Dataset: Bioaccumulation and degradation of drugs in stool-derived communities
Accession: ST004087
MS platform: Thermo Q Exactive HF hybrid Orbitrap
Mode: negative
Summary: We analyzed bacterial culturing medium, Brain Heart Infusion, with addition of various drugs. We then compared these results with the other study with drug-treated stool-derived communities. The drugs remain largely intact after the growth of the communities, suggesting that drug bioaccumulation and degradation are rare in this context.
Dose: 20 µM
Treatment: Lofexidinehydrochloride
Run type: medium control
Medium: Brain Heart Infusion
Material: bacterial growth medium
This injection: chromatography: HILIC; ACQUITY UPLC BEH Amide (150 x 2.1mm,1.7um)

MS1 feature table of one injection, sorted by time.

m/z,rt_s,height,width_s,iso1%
633.326,146,5.4e5,4,32
447.246,146,3.3e5,2,-
349.173,146,3.3e5,2,-
368.120,146,2.2e5,4,-
374.087,146,2.1e5,3,-
399.108,146,1.9e5,3,-
100.003,146,1.7e5,3,-
251.117,146,1.6e5,3,-
71.545,146,1.4e5,3,-
242.187,146,1.3e5,2,-
387.225,146,1.0e6,2,18
146.045,146,8.3e5,3,-
241.083,146,4.6e5,3,-
98.024,146,4.3e5,2,-
370.136,146,3.3e5,3,-
513.304,146,2.8e5,2,-
232.082,146,2.3e5,3,-
369.214,146,2.2e5,2,-
836.433,146,2.1e5,2,-
326.109,146,1.8e5,3,-
126.055,146,1.8e5,3,-
423.202,146,1.8e5,2,-
185.093,146,1.7e5,3,-
330.167,146,1.6e5,2,-
373.173,146,1.5e5,4,-
508.314,146,1.3e5,4,-
293.974,147,8.4e5,3,-
61.987,147,7.7e5,2,-
448.230,147,7.4e5,2,22
301.141,147,7.1e5,3,-
355.162,147,6.3e5,3,18
176.002,147,4.3e5,4,-
369.178,147,4.1e5,5,-
343.199,147,4.0e5,5,-
397.020,147,3.6e5,2,-
274.120,147,3.4e5,2,28
516.250,147,2.8e5,2,-
371.230,147,2.7e5,5,-
272.125,147,2.7e5,3,-
243.099,147,2.6e5,2,-
